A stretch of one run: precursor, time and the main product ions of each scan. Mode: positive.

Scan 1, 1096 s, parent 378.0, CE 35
310.0|999

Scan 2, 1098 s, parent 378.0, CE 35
310.0|999

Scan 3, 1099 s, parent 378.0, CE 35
310.0|999

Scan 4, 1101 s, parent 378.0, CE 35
310.0|999

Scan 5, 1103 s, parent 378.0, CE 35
310.0|999

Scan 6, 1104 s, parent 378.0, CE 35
310.0|999

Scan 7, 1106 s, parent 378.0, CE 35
310.0|999

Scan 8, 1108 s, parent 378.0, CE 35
310.0|999

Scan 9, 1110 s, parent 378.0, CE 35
310.0|999

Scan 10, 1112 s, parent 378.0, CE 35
310.0|999

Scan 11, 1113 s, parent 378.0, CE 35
310.0|999

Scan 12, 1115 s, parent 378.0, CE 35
309.9|999

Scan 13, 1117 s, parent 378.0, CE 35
310.0|999

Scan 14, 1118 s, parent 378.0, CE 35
310.0|999

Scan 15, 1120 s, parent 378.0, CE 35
310.0|999

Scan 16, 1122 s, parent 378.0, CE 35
310.0|999

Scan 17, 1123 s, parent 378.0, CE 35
310.0|999

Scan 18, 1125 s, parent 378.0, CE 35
310.0|999

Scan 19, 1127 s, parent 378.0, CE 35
310.0|999

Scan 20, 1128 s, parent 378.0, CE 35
310.0|999

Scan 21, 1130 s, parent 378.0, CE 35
310.0|999

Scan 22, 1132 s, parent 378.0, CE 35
309.9|999

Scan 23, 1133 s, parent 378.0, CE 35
310.0|999

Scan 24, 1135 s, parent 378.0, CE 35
309.9|999

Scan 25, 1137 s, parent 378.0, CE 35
310.0|999

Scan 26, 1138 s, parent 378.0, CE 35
310.0|999

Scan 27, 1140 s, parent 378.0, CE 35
309.9|999

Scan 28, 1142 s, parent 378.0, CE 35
310.0|999

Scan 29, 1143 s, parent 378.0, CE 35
310.0|999

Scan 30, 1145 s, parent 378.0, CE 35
310.0|999

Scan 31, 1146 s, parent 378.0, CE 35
310.0|999

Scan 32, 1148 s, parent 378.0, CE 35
310.0|999

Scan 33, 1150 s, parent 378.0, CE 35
310.0|999

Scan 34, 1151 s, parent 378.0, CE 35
310.0|999

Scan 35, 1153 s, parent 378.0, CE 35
309.9|999

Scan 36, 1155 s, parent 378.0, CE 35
310.0|999

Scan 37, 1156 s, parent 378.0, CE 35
310.0|999

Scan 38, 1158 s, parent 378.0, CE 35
310.0|999

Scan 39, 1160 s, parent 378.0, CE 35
310.0|999

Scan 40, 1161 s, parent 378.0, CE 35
310.0|999

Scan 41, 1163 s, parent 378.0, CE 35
310.0|999

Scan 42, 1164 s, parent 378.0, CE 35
310.0|999

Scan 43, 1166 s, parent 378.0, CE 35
310.0|999

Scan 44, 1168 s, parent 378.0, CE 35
310.0|999

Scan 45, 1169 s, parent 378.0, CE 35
310.0|999

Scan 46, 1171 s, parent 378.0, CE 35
310.0|999

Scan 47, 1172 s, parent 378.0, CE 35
310.0|999

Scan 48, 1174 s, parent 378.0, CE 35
310.0|999

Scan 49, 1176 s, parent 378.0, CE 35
310.0|999

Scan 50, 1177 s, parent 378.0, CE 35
309.9|999

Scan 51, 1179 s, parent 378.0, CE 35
310.0|999

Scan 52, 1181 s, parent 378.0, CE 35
310.0|999

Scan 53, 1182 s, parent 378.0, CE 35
310.0|999

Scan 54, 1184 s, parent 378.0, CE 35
310.0|999

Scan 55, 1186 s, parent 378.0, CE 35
310.0|999

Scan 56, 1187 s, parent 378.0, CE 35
310.0|999

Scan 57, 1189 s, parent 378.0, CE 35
310.0|999

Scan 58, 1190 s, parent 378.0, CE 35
310.0|999

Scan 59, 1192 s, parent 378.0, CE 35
310.0|999

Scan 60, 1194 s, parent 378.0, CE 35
309.9|999

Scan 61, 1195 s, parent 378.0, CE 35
310.0|999

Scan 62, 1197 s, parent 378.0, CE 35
310.0|999

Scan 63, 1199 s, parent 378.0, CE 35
309.9|999

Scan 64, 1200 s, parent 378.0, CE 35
310.0|999

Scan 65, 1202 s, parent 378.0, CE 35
310.0|999

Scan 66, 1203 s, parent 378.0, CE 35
310.0|999

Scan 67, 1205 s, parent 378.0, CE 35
310.0|999

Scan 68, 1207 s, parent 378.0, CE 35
310.0|999

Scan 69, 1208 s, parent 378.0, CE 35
310.0|999

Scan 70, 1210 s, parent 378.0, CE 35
310.0|999

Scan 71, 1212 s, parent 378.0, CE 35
309.9|999

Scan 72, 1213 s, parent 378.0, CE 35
310.0|999

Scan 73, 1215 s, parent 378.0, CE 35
310.0|999

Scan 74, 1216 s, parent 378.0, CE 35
310.0|999

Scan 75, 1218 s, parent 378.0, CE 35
310.0|999

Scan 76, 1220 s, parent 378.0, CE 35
310.0|999

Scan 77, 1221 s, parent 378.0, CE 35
310.0|999

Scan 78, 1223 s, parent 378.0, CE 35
310.0|999

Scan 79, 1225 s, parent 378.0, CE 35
310.0|999

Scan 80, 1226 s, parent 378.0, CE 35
309.9|999

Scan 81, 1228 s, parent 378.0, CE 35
310.0|999

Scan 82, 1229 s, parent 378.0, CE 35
310.0|999

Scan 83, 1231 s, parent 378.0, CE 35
310.0|999

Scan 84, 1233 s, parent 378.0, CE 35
310.0|999

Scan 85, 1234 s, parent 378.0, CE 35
310.0|999

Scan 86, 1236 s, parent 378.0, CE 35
310.0|999

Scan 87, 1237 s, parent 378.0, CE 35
310.0|999

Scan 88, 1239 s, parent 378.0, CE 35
309.9|999

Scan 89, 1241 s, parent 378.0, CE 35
309.9|999

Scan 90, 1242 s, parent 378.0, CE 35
310.0|999

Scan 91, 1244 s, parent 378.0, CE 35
310.0|999

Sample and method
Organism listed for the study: Jatropha curcas
Acquired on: LTQ-FT (Thermo Fisher Scientific)
Sample: organism: Jatropha curcas; isolate: KDRI2022_MSR1_SSP003; tissue: leaf
Study: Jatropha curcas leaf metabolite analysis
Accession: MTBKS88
